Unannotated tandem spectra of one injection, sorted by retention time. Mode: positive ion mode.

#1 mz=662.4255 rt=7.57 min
strong (>30%): 589.3648 662.4263
medium (5-30%): 222.1127 462.2637 476.2795 534.3226 548.3382 590.3685
weak (<5%): 263.1373 277.1562 335.1999 349.2145 363.1907 377.2110 435.2518 449.2667 463.2640 477.2809 478.2617 535.3262 543.3646 549.3373 591.3745 605.3611 633.4280

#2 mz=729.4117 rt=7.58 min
strong (>30%): 389.2092 661.4265
medium (5-30%): 195.1008 371.1988 488.2801 489.2773 520.3331 589.3834 611.3525 612.3400 628.3383 662.4229 663.4285 683.4058 684.4147 727.4720
weak (<5%): 123.0475 223.0974 293.1445 311.1518 325.1613 385.1896 390.2163 395.2054 397.1853 476.2831 491.3404 727.5346

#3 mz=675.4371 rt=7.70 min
strong (>30%): 675.4370
medium (5-30%): 476.2762 490.2991 603.3787
weak (<5%): 151.0781 222.1117 239.0941 291.1227 293.1415 307.1615 349.2172 353.1996 370.1964 377.2045 377.2342 378.2090 449.2721 477.2815 491.3053 548.3379 562.3763 603.3112 604.3812

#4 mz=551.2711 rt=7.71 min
strong (>30%): 551.2708
medium (5-30%): 251.1302 478.2405 479.2431 493.2774 521.2538 549.2612 549.3604
weak (<5%): 123.0437 163.0736 197.0844 277.1408 323.1520 351.1852 422.2510 435.3251 492.2561 509.2982 523.2736

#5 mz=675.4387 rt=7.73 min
strong (>30%): 675.4374
medium (5-30%): 603.3798
weak (<5%): 123.0410 150.0573 222.1131 277.1517 309.1718 349.2167 350.2204 367.2239 377.2061 444.2866 449.2658 476.2792 490.2941 491.2938 548.3328 549.3382 557.3743 558.3736 562.3535 563.3579 589.3600 590.3771 604.3851 605.3755 619.3774 647.4416

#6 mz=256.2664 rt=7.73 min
strong (>30%): 256.2658
medium (5-30%): 88.0759
weak (<5%): 74.0619 214.2254

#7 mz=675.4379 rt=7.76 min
strong (>30%): 675.4374
medium (5-30%): 490.2930 603.3821 604.3851
weak (<5%): 123.0445 150.0537 222.1118 277.1591 349.2173 367.2198 377.2121 444.2922 449.2654 450.2761 476.2779 477.2847 491.3031 516.3420 548.3347 549.3361 557.3809 562.3513 563.3578 589.3618 591.3883 605.3812 619.3722 647.4410

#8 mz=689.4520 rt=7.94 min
strong (>30%): 689.4561
medium (5-30%): 137.0552 235.0966 237.1086 267.1223 311.1504 329.1644 444.2986 490.2894 603.3824 604.3821 687.4195 687.4667
weak (<5%): 209.0809 279.1210 295.1502 421.2421

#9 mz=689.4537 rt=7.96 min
strong (>30%): 689.4514
medium (5-30%): 123.0424 137.0593 181.0872 197.0754 209.0827 237.1122 277.1494 385.1894 603.3846 687.3602 687.5107
weak (<5%): 119.0872 133.0990 267.1218 271.1118 369.1923 490.2937 491.3077 604.3799

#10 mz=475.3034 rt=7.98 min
strong (>30%): 251.0497 307.1126 363.1754
medium (5-30%): 252.0537 308.1158 364.1778 419.2367
weak (<5%): 123.0433 147.1199 175.0170 309.1214 325.1281 365.1826

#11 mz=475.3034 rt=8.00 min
strong (>30%): 251.0499 307.1127 363.1757
medium (5-30%): 252.0512 308.1171 364.1783
weak (<5%): 147.1182 175.0168 269.0594 309.1143 419.2413

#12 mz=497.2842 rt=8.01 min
strong (>30%): 441.2224 497.2838
medium (5-30%): 123.0420 123.0798 137.0604 177.0919 179.1056 181.0863 195.1007 235.1334 237.1112 251.1313 442.2239 495.3440
weak (<5%): 163.0701 179.0678 223.0980 267.1213 293.1355 295.1559 309.1710 311.1518 351.1863 443.2030 495.3006

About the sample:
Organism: Ceratotherium simum simum
Mass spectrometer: maXis
Study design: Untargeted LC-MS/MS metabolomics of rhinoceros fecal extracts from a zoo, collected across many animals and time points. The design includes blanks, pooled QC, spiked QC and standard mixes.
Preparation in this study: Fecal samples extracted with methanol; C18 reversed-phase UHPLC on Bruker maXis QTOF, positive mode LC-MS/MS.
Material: feces
Extract: methanol
Method: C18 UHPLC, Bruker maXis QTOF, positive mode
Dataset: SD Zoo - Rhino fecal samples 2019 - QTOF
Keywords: rhino, transition, fecal metabolome
